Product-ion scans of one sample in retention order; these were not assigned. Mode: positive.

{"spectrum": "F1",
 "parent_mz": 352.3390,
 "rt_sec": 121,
 "peakList": {"143.9131": 59, "168.9633": 46, "177.9287": 60, "185.0777": 40, "202.8630": 47, "204.8274": 81, "206.8418": 61, "219.1431": 42, "226.8467": 48, "231.8374": 67, "236.9190": 44, "246.8416": 45, "249.8272": 45, "266.8601": 47, "284.8414": 62, "299.7838": 70, "324.8011": 42, "349.1842": 100}}

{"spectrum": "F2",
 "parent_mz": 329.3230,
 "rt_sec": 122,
 "peakList": {"125.0587": 49, "133.0822": 80, "172.1291": 88, "172.8564": 49, "179.8615": 44, "186.8973": 45, "192.8318": 88, "202.8676": 100, "206.8844": 46, "209.7976": 48, "227.8806": 61, "239.8726": 61, "255.8848": 58, "257.8736": 45, "263.8149": 56, "273.1800": 45, "285.8202": 68, "288.8558": 52}}

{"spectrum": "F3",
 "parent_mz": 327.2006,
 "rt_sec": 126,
 "peakList": {"141.0653": 15, "167.0592": 12, "168.8635": 19, "169.0970": 13, "170.8598": 16, "171.0798": 13, "172.8579": 22, "183.0301": 12, "190.8685": 35, "201.0434": 28, "201.9509": 14, "207.9768": 16, "209.1174": 25, "211.0608": 13, "270.2774": 17, "271.0911": 12, "279.0916": 100, "280.0970": 18}}

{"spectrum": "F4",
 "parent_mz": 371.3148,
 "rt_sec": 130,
 "peakList": {"129.0478": 37, "165.0850": 41, "186.0306": 30, "215.9745": 39, "216.1205": 69, "225.0382": 38, "227.0347": 31, "227.1231": 100, "228.2281": 61, "236.8748": 29, "253.9953": 50, "264.0481": 29, "265.0092": 30, "271.9303": 29, "275.0049": 31, "279.0278": 31, "290.8458": 29, "368.3896": 61}}

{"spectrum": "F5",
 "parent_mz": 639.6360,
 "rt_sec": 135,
 "peakList": {"133.0444": 49, "149.0390": 24, "157.1358": 20, "167.0523": 20, "171.1501": 16, "189.1637": 20, "194.1113": 20, "262.0269": 17, "277.1119": 21, "295.2805": 28, "311.3127": 98, "313.2917": 18, "329.3221": 100, "330.3232": 49, "331.3246": 22, "371.3109": 20, "457.1743": 17, "605.4376": 16}}

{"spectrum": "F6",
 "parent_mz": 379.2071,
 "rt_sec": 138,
 "peakList": {"156.1327": 9, "172.1280": 9, "195.1177": 9, "211.1406": 6, "213.1169": 7, "213.1559": 9, "217.1524": 21, "227.9429": 7, "244.0609": 6, "250.0846": 8, "259.1638": 100, "260.1664": 27, "295.1640": 8, "341.3040": 13, "361.1947": 11, "363.3080": 9, "367.1953": 8, "379.2076": 17}}

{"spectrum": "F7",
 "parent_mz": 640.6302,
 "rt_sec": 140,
 "peakList": {"185.1675": 3, "311.3125": 14, "312.3167": 10, "313.2898": 6, "329.3232": 15, "330.3238": 5, "371.3146": 8, "387.3094": 6, "388.3114": 6, "413.2654": 4, "488.8387": 3, "507.3165": 17, "508.3202": 6, "605.4323": 16, "606.4323": 8, "608.4223": 4, "623.4334": 6, "640.6336": 100}}

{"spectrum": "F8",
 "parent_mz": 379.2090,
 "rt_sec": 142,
 "peakList": {"155.1013": 55, "158.0044": 40, "172.1292": 53, "179.1403": 45, "181.8660": 40, "194.1111": 57, "202.9572": 40, "216.1189": 52, "232.0748": 73, "244.9636": 40, "253.1479": 45, "262.1009": 40, "267.8271": 45, "273.8351": 39, "279.8888": 44, "287.8513": 50, "295.1931": 100, "313.2040": 96}}

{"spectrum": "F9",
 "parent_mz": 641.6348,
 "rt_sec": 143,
 "peakList": {"194.1083": 2, "282.2756": 2, "311.3106": 6, "312.3114": 3, "329.3216": 6, "387.3087": 2, "405.3200": 2, "406.3229": 2, "507.3173": 5, "508.3235": 2, "509.3185": 2, "525.3307": 2, "560.0453": 2, "605.4302": 5, "606.4296": 4, "607.4243": 2, "639.6316": 100, "641.6340": 16}}

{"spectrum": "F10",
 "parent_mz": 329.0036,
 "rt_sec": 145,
 "peakList": {"127.0894": 23, "174.9857": 38, "183.0984": 49, "203.9536": 24, "215.1334": 34, "246.8598": 42, "247.8638": 27, "248.8570": 42, "250.8706": 23, "264.8727": 29, "280.0960": 38, "281.2450": 23, "284.2930": 25, "285.2783": 100, "286.2817": 31, "311.3107": 40, "313.2713": 36, "325.2907": 56}}

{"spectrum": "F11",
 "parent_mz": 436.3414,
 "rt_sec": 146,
 "peakList": {"149.0178": 75, "184.0149": 69, "194.1111": 25, "198.0302": 30, "211.1409": 32, "226.0603": 50, "241.9779": 34, "245.0728": 26, "267.1704": 27, "268.1120": 34, "270.9630": 25, "310.1552": 100, "311.1630": 49, "336.1755": 26, "339.2008": 29, "353.7606": 31, "357.8202": 31, "374.1760": 30}}

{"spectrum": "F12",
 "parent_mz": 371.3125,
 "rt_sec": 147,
 "peakList": {"125.9722": 33, "165.0847": 71, "169.0162": 34, "169.9970": 48, "177.0710": 34, "178.9958": 35, "215.9737": 33, "227.0368": 35, "227.1235": 60, "228.1252": 40, "241.8800": 42, "264.0256": 35, "265.2135": 35, "267.2663": 45, "282.2797": 44, "300.0493": 33, "311.1604": 35, "368.3869": 100}}

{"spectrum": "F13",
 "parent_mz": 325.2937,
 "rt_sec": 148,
 "peakList": {"163.0718": 7, "172.8571": 28, "179.0018": 7, "184.9077": 6, "190.8691": 16, "200.8658": 7, "201.0430": 11, "202.0464": 8, "202.8653": 6, "215.1372": 6, "225.8392": 9, "235.8353": 7, "237.8327": 7, "259.0050": 7, "265.1582": 6, "279.0921": 100, "279.8128": 7, "280.0955": 14}}

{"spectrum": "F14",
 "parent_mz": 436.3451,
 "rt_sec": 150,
 "peakList": {"141.9652": 69, "142.0005": 76, "149.0222": 69, "169.9976": 100, "211.0187": 62, "211.1407": 85, "212.0466": 98, "226.0484": 70, "240.0760": 76, "252.0716": 57, "258.8223": 62, "262.0273": 74, "268.1094": 76, "308.1327": 66, "311.1684": 54, "349.1674": 68, "367.8003": 85, "395.2081": 58}}

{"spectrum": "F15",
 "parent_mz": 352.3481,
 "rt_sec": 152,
 "peakList": {"127.0879": 42, "148.9273": 39, "176.9630": 38, "189.0463": 45, "203.1774": 38, "203.8596": 62, "211.1412": 100, "213.1996": 64, "227.1960": 42, "231.1188": 38, "236.8317": 42, "267.0770": 41, "277.8906": 49, "280.1349": 56, "282.0596": 44, "285.0880": 40, "307.1216": 39, "309.0392": 42}}

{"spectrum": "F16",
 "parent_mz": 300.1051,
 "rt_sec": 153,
 "peakList": {"127.9869": 27, "134.0143": 24, "162.0491": 30, "167.9339": 23, "170.1201": 27, "172.0848": 25, "176.1043": 24, "179.0709": 24, "190.8675": 51, "195.9061": 24, "198.0503": 100, "199.1069": 24, "208.8710": 24, "221.9164": 24, "237.9142": 29, "242.2440": 35, "256.1338": 27, "283.0252": 24}}

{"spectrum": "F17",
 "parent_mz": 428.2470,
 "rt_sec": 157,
 "peakList": {"131.9235": 99, "155.9807": 51, "170.0034": 51, "209.0066": 55, "210.0871": 65, "251.0394": 46, "256.2600": 55, "262.0288": 52, "264.9725": 63, "296.8556": 49, "304.7997": 47, "311.1625": 51, "333.9806": 49, "336.8582": 68, "345.1525": 57, "345.1764": 100, "346.1566": 50, "354.8732": 46}}

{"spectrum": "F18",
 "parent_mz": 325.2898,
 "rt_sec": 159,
 "peakList": {"155.1062": 9, "172.1276": 13, "186.9612": 10, "213.9917": 9, "227.0320": 9, "238.1282": 10, "240.8776": 12, "246.8598": 19, "248.8298": 9, "248.8552": 14, "258.8364": 8, "264.0277": 12, "279.0926": 100, "285.2763": 16, "289.1977": 11, "301.0827": 9, "311.3149": 9, "325.2910": 31}}

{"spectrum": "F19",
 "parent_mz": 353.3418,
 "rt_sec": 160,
 "peakList": {"115.0890": 69, "154.9949": 43, "158.9562": 44, "159.0388": 49, "176.9229": 76, "181.1262": 48, "182.0900": 43, "185.1703": 57, "203.0882": 44, "211.1422": 50, "227.1972": 100, "242.9863": 44, "243.0681": 55, "246.8306": 78, "254.8660": 78, "280.1307": 70, "282.0807": 47, "294.8352": 44}}

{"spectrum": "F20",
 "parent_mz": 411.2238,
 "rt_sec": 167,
 "peakList": {"169.9975": 52, "174.9839": 46, "189.0119": 62, "198.0309": 81, "203.8763": 43, "211.1415": 100, "225.1117": 57, "243.8598": 56, "244.1183": 43, "250.9011": 46, "260.9156": 55, "266.8163": 44, "273.8667": 46, "280.0351": 50, "298.9152": 47, "313.8083": 43, "332.8193": 45, "344.9886": 64}}

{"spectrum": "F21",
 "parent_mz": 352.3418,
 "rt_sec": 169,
 "peakList": {"120.0856": 35, "141.1055": 41, "177.9422": 30, "186.0177": 32, "191.9311": 30, "206.9924": 47, "211.1422": 50, "222.8490": 30, "227.1969": 100, "231.0300": 33, "251.1363": 34, "267.0783": 74, "268.0818": 35, "277.8934": 82, "280.8971": 37, "285.0335": 33, "292.0733": 36, "336.1935": 34}}

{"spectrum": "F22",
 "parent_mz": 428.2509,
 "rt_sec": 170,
 "peakList": {"129.0493": 31, "133.0451": 29, "141.9535": 30, "149.0186": 40, "151.0913": 29, "155.0651": 100, "169.0122": 27, "173.0777": 38, "175.0914": 48, "184.0138": 30, "199.0918": 52, "211.1394": 67, "226.0446": 28, "242.0455": 37, "253.9947": 31, "256.2621": 32, "263.8503": 34, "346.1623": 42}}

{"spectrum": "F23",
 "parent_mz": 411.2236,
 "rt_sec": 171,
 "peakList": {"145.0126": 22, "156.8878": 21, "159.9782": 26, "169.9982": 62, "199.0313": 28, "204.9178": 21, "211.1393": 100, "218.0488": 24, "222.8557": 23, "248.8957": 34, "257.9917": 22, "258.0323": 20, "261.9483": 24, "295.9124": 20, "320.7624": 23, "323.1562": 21, "323.2228": 21, "379.1531": 22}}

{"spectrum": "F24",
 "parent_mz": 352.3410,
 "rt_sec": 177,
 "peakList": {"125.1270": 21, "130.9732": 21, "149.0195": 33, "150.9282": 23, "167.1742": 22, "185.1672": 25, "195.9453": 22, "211.1406": 100, "213.0241": 21, "217.8866": 22, "224.0697": 37, "227.1985": 28, "242.9584": 37, "243.9056": 28, "250.8603": 25, "271.3409": 23, "297.1139": 25, "306.8065": 25}}

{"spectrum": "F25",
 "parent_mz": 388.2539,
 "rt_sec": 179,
 "peakList": {"114.0872": 7, "118.9416": 7, "129.0530": 14, "133.0804": 39, "149.0185": 100, "158.0086": 9, "187.9507": 7, "208.9980": 8, "210.0747": 8, "243.1942": 8, "269.8740": 7, "289.8139": 8, "305.1379": 7, "307.1326": 8, "309.1503": 15, "311.1644": 8, "327.1609": 8, "329.1781": 18}}

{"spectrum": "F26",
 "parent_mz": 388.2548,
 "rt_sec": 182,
 "peakList": {"133.0810": 55, "149.0190": 100, "177.1070": 36, "184.9460": 18, "189.8610": 24, "226.8600": 22, "232.8392": 18, "242.2428": 19, "245.1260": 32, "260.0866": 18, "267.0813": 18, "295.1898": 16, "303.0350": 17, "310.1705": 16, "311.1647": 21, "311.3002": 19, "312.7390": 16, "329.1729": 27}}

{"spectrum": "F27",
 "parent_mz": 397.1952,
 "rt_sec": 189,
 "peakList": {"141.9546": 33, "195.1193": 18, "212.1231": 19, "213.9750": 20, "233.1227": 48, "244.0575": 18, "256.2614": 38, "298.9929": 21, "308.1452": 18, "310.1577": 41, "311.1641": 100, "312.1694": 57, "313.1669": 54, "317.1433": 24, "319.1609": 24, "336.1742": 19, "366.1472": 21, "378.2070": 19}}

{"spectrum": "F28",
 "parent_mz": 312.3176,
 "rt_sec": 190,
 "peakList": {"121.0975": 30, "131.9675": 26, "136.9254": 30, "160.9859": 33, "164.8665": 24, "164.9088": 47, "166.8951": 36, "170.0230": 41, "172.1276": 42, "184.8801": 27, "190.8706": 42, "207.0400": 26, "223.8704": 24, "225.8393": 24, "228.8860": 30, "240.9615": 32, "256.2630": 100, "295.1848": 25}}

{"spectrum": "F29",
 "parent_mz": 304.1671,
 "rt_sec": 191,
 "peakList": {"172.8577": 32, "182.9453": 38, "183.1695": 50, "194.9362": 31, "200.1704": 33, "205.0927": 32, "227.1986": 46, "235.8680": 57, "247.8895": 50, "248.9076": 32, "254.8669": 50, "258.8636": 37, "258.8822": 35, "264.0253": 61, "265.2493": 34, "266.2527": 42, "272.8782": 68, "284.2900": 100}}

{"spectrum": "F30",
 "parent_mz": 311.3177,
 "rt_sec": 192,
 "peakList": {"141.9539": 23, "242.8662": 22, "245.0137": 24, "246.9068": 24, "254.8638": 100, "256.2614": 76, "258.8600": 32, "261.8827": 23, "267.0563": 44, "267.0768": 23, "269.8610": 27, "270.2757": 39, "272.0306": 38, "272.8775": 30, "272.9650": 24, "273.8844": 23, "279.2303": 50, "290.8857": 35}}

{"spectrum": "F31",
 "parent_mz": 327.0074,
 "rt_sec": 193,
 "peakList": {"174.9882": 44, "176.9848": 18, "246.8599": 36, "248.8568": 16, "270.2755": 15, "279.0921": 100, "280.0943": 21, "282.2777": 20, "285.2785": 28, "286.2815": 24, "286.8297": 14, "289.1958": 16, "303.2878": 23, "307.2836": 13, "311.3123": 25, "313.2731": 23, "325.1743": 15, "325.2919": 58}}

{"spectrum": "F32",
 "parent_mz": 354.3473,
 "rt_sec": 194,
 "peakList": {"127.0879": 7, "129.1039": 3, "185.1680": 3, "199.1836": 3, "213.1998": 4, "227.2153": 6, "231.2097": 4, "241.2316": 5, "255.2475": 4, "259.2415": 4, "309.2963": 7, "311.3116": 100, "312.3143": 28, "313.3129": 4, "329.3226": 97, "330.3251": 23, "331.3239": 5, "352.3387": 36}}

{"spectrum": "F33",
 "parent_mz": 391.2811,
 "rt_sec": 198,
 "peakList": {"129.0493": 12, "147.0594": 7, "149.0182": 100, "150.0217": 13, "167.0279": 8, "198.9613": 7, "226.0490": 10, "253.9912": 6, "289.8042": 6, "305.9119": 7, "307.1326": 8, "309.2790": 6, "310.1723": 7, "311.1660": 65, "313.1650": 8, "329.1768": 26, "329.9490": 7, "332.9417": 8}}

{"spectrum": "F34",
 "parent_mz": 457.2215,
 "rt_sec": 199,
 "peakList": {"128.1030": 100, "152.1009": 42, "162.0861": 38, "174.0183": 29, "182.0748": 46, "226.0624": 34, "230.1335": 34, "238.1048": 31, "256.0468": 32, "262.0275": 62, "268.0956": 31, "282.2752": 45, "290.9994": 37, "291.1704": 38, "302.0543": 31, "313.8358": 29, "337.1748": 32, "339.1968": 33}}

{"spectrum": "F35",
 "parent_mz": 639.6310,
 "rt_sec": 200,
 "peakList": {"133.0445": 2, "194.1112": 2, "311.3119": 7, "329.3232": 10, "330.3239": 3, "331.3184": 2, "371.3174": 2, "385.3293": 2, "387.3119": 2, "405.3234": 2, "406.3206": 2, "507.3200": 6, "508.3221": 4, "605.0676": 2, "605.4314": 5, "606.4365": 5, "607.4332": 5, "639.6329": 100}}

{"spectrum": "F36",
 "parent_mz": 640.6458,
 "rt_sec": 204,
 "peakList": {"119.0310": 23, "133.0450": 42, "135.0239": 17, "149.0382": 21, "157.1366": 15, "171.1500": 14, "227.2150": 25, "245.2288": 15, "251.2702": 12, "309.2939": 15, "311.3109": 100, "312.3128": 17, "313.2933": 26, "329.3242": 52, "361.8718": 12, "404.0903": 13, "508.3257": 16, "640.6456": 14}}

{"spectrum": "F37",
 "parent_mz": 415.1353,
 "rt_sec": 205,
 "peakList": {"149.0183": 34, "194.1123": 36, "211.1423": 59, "212.1430": 29, "233.1241": 31, "242.9811": 31, "246.0724": 26, "262.1347": 32, "271.1512": 75, "272.0548": 26, "291.8969": 29, "331.8114": 33, "346.1772": 29, "353.1638": 30, "355.8755": 27, "372.2067": 28, "377.9742": 29, "413.2683": 100}}

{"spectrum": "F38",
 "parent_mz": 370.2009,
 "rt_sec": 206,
 "peakList": {"165.0868": 15, "183.0938": 13, "193.9149": 10, "227.1251": 100, "232.8829": 12, "250.9949": 13, "253.9970": 13, "254.0942": 12, "256.0081": 10, "271.0105": 14, "276.8845": 13, "295.8475": 12, "303.8362": 11, "333.9818": 21, "335.9518": 11, "349.9999": 11, "354.1637": 11, "368.3891": 21}}

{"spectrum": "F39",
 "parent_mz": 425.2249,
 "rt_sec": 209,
 "peakList": {"211.1411": 23, "239.1472": 23, "245.0924": 100, "250.9980": 15, "267.0761": 30, "282.2771": 39, "310.1562": 59, "333.9800": 15, "338.1900": 32, "339.1979": 67, "340.2012": 21, "341.1998": 18, "342.2013": 16, "378.2210": 15, "387.1609": 23, "411.2256": 79, "412.2263": 21, "413.2263": 15}}

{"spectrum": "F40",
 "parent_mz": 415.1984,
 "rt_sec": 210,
 "peakList": {"211.1396": 31, "227.0832": 20, "245.0917": 100, "262.0256": 32, "267.0755": 24, "271.1542": 41, "272.1536": 28, "304.8489": 20, "311.1613": 26, "331.8732": 23, "333.9846": 24, "342.6971": 20, "344.0737": 29, "373.7775": 21, "375.8292": 22, "397.2957": 26, "413.2046": 20, "413.2676": 67}}

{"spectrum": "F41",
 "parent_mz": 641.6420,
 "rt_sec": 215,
 "peakList": {"295.2804": 3, "311.3117": 29, "312.3152": 10, "329.3228": 29, "330.3250": 18, "331.3307": 4, "337.2015": 4, "371.3143": 7, "372.3165": 4, "387.3124": 4, "405.3218": 8, "431.9565": 3, "507.3175": 9, "605.4335": 16, "606.4310": 6, "607.4282": 4, "639.6323": 100, "641.6334": 18}}

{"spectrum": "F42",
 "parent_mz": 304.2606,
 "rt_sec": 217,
 "peakList": {"112.9494": 63, "115.0886": 63, "121.0972": 61, "131.9203": 90, "132.9354": 59, "157.9909": 60, "159.1171": 66, "164.8694": 83, "173.1288": 65, "173.8703": 59, "190.0840": 59, "190.9746": 61, "197.0682": 68, "208.8696": 92, "210.8786": 61, "212.8669": 85, "227.1962": 100, "285.2939": 79}}

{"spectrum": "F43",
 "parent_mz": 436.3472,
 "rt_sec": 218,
 "peakList": {"194.1111": 42, "264.0260": 19, "266.1663": 31, "279.1574": 25, "310.1584": 100, "311.1648": 31, "356.1624": 20, "356.1997": 33, "369.9823": 18, "385.8132": 23, "386.3422": 19, "393.0439": 17, "397.1923": 63, "397.2263": 45, "415.2020": 69, "415.2422": 18, "416.2439": 18, "418.8500": 17}}

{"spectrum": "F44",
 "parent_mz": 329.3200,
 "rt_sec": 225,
 "peakList": {"157.1353": 51, "188.8962": 47, "192.0109": 39, "201.9522": 37, "202.8685": 38, "218.8671": 38, "229.8783": 51, "244.8834": 39, "246.8579": 100, "248.8530": 44, "255.2290": 49, "265.1823": 40, "270.2749": 40, "282.2806": 40, "283.1498": 41, "284.2909": 41, "285.2766": 94, "325.2931": 53}}

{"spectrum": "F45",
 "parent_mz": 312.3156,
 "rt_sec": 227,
 "peakList": {"131.9267": 37, "154.8625": 29, "155.1369": 27, "159.9198": 36, "164.8680": 56, "168.8659": 44, "176.9677": 33, "180.8631": 27, "184.8585": 28, "185.8588": 46, "186.9957": 27, "187.8763": 28, "190.1106": 29, "192.1022": 31, "210.8777": 37, "224.0658": 29, "226.0476": 38, "256.2637": 100}}

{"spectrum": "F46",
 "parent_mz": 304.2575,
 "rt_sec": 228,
 "peakList": {"141.9532": 31, "159.0867": 44, "183.1709": 28, "205.0938": 31, "217.8581": 40, "226.8692": 27, "227.1965": 88, "235.8656": 43, "244.8832": 31, "254.8705": 45, "258.8828": 32, "262.0275": 100, "267.8972": 47, "272.8795": 32, "283.2583": 28, "283.2811": 61, "284.2947": 42, "304.2595": 63}}

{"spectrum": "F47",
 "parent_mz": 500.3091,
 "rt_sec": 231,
 "peakList": {"194.1117": 7, "205.9458": 4, "227.0580": 3, "239.1455": 4, "258.0220": 3, "270.9581": 4, "321.0033": 4, "327.8133": 4, "349.8683": 4, "371.1544": 3, "372.1535": 4, "444.2186": 6, "455.2506": 34, "456.2532": 6, "457.7016": 4, "457.9511": 4, "459.0806": 4, "500.3096": 100}}

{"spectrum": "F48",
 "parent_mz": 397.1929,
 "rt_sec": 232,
 "peakList": {"141.9549": 31, "194.1098": 39, "198.0295": 35, "204.9002": 36, "256.2594": 40, "271.1500": 38, "280.8882": 33, "303.0915": 34, "310.1573": 100, "311.1662": 81, "311.9366": 49, "312.1677": 45, "313.1664": 73, "319.1628": 64, "329.1778": 34, "354.8209": 33, "360.8130": 32, "377.3245": 32}}

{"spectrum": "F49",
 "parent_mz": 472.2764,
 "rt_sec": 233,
 "peakList": {"131.0659": 37, "133.0808": 100, "155.0657": 52, "172.1307": 25, "173.0762": 66, "175.0934": 44, "177.1086": 36, "194.1109": 80, "195.1170": 42, "199.0937": 43, "207.0663": 23, "211.1411": 25, "217.1037": 40, "261.1346": 34, "262.0269": 39, "287.1462": 43, "349.1853": 35, "455.2536": 33}}

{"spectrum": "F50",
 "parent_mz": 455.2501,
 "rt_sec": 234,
 "peakList": {"141.9666": 37, "148.9558": 37, "155.0651": 89, "172.1295": 100, "176.0971": 39, "177.1090": 41, "184.0647": 37, "188.0087": 39, "227.0400": 51, "227.0769": 40, "238.9041": 37, "239.8775": 50, "246.0510": 37, "257.0779": 54, "262.0281": 78, "301.8005": 43, "315.0172": 38, "366.9065": 47}}

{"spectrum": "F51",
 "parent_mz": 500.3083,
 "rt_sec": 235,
 "peakList": {"133.0426": 49, "133.0824": 57, "155.0640": 46, "164.9180": 100, "175.0922": 48, "177.1083": 82, "194.1107": 63, "195.1170": 50, "244.0613": 49, "256.2608": 45, "261.1328": 43, "287.1479": 50, "309.1515": 43, "328.0364": 44, "378.7819": 43, "414.8384": 63, "454.0851": 44, "455.2545": 80}}

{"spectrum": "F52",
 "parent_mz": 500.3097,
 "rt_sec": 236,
 "peakList": {"151.0899": 64, "155.0650": 55, "162.9196": 64, "172.1304": 41, "194.1100": 68, "207.1081": 100, "224.1378": 52, "226.0513": 66, "243.1198": 46, "246.1183": 96, "257.1349": 54, "262.0283": 67, "268.1095": 51, "305.1569": 45, "316.0283": 60, "338.1874": 45, "414.8395": 73, "455.2517": 55}}

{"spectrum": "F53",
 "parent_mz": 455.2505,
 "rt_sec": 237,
 "peakList": {"137.0520": 36, "156.1032": 37, "172.1284": 100, "184.9457": 36, "194.1114": 76, "211.1411": 65, "225.0443": 87, "226.0645": 52, "232.1751": 82, "235.8655": 36, "246.1200": 57, "262.0298": 36, "262.2170": 37, "263.0891": 36, "264.0253": 38, "295.0658": 42, "298.9924": 44, "453.2089": 86}}

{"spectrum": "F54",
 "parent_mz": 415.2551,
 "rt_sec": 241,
 "peakList": {"133.0791": 50, "149.0180": 74, "169.9972": 43, "177.1089": 38, "184.0710": 51, "197.0453": 40, "209.0481": 36, "210.0752": 42, "211.1405": 100, "215.9936": 37, "226.0484": 39, "228.9514": 40, "234.8915": 32, "246.1169": 78, "256.2596": 36, "344.9927": 32, "363.0019": 34, "372.1769": 43}}

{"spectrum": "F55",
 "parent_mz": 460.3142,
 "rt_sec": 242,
 "peakList": {"172.1279": 40, "176.1335": 35, "181.1292": 50, "194.1102": 100, "203.0569": 37, "211.1405": 49, "232.0527": 44, "232.8867": 36, "242.0438": 61, "256.2625": 65, "279.0112": 38, "298.7357": 44, "310.1540": 37, "310.9519": 48, "327.8807": 36, "339.1918": 49, "357.2084": 40, "421.4081": 35}}

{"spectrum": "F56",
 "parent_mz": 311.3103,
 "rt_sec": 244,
 "peakList": {"141.9540": 30, "155.0428": 26, "172.1278": 30, "212.1209": 28, "221.1875": 28, "226.0495": 28, "237.1097": 27, "241.8558": 25, "256.2616": 100, "262.0240": 22, "271.8562": 31, "272.0560": 55, "272.8780": 66, "273.8807": 33, "277.2144": 27, "279.2299": 30, "293.2057": 33, "309.1313": 42}}

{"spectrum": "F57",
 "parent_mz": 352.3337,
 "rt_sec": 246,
 "peakList": {"125.0909": 45, "154.0703": 57, "155.1010": 72, "158.1119": 47, "159.1176": 71, "191.9436": 40, "194.1103": 70, "195.0048": 43, "202.8894": 41, "208.0575": 41, "227.1978": 100, "228.2008": 40, "239.2169": 42, "245.0394": 45, "245.1264": 40, "247.1776": 76, "287.0976": 41, "307.7774": 41}}

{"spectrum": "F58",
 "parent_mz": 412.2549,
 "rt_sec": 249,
 "peakList": {"194.1108": 36, "198.0320": 24, "210.1065": 29, "211.1399": 91, "238.0612": 28, "240.0793": 30, "254.0920": 42, "271.1516": 100, "310.1562": 78, "324.2293": 36, "328.1665": 26, "355.1765": 32, "363.0082": 36, "368.2107": 34, "369.1974": 78, "371.2264": 34, "387.2054": 32, "412.2549": 43}}

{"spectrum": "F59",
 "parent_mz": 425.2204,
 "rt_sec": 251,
 "peakList": {"149.0396": 48, "169.9987": 45, "194.1118": 100, "198.0296": 36, "239.1473": 38, "243.9683": 29, "264.0227": 39, "265.0258": 32, "282.2792": 72, "310.1585": 83, "339.1935": 33, "341.1998": 40, "345.1749": 63, "346.1610": 35, "347.1946": 39, "354.8704": 34, "372.8793": 44, "374.8918": 31}}

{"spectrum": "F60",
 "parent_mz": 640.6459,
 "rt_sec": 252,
 "peakList": {"140.0622": 25, "194.1121": 45, "195.1148": 21, "311.3162": 49, "312.3137": 36, "329.3221": 100, "330.3279": 23, "371.3170": 22, "387.3127": 30, "433.9062": 20, "435.9529": 18, "482.7140": 18, "507.3197": 28, "569.2314": 18, "605.4319": 38, "606.4349": 23, "607.4346": 28, "623.4359": 24}}

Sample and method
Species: Aspergillus nidulans
Mass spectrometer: impact II
Method: Bruker impact II
Medium: AF6
Strain: FGSC A4
Project: Aspergillus nidulans FGSC A4 in different media
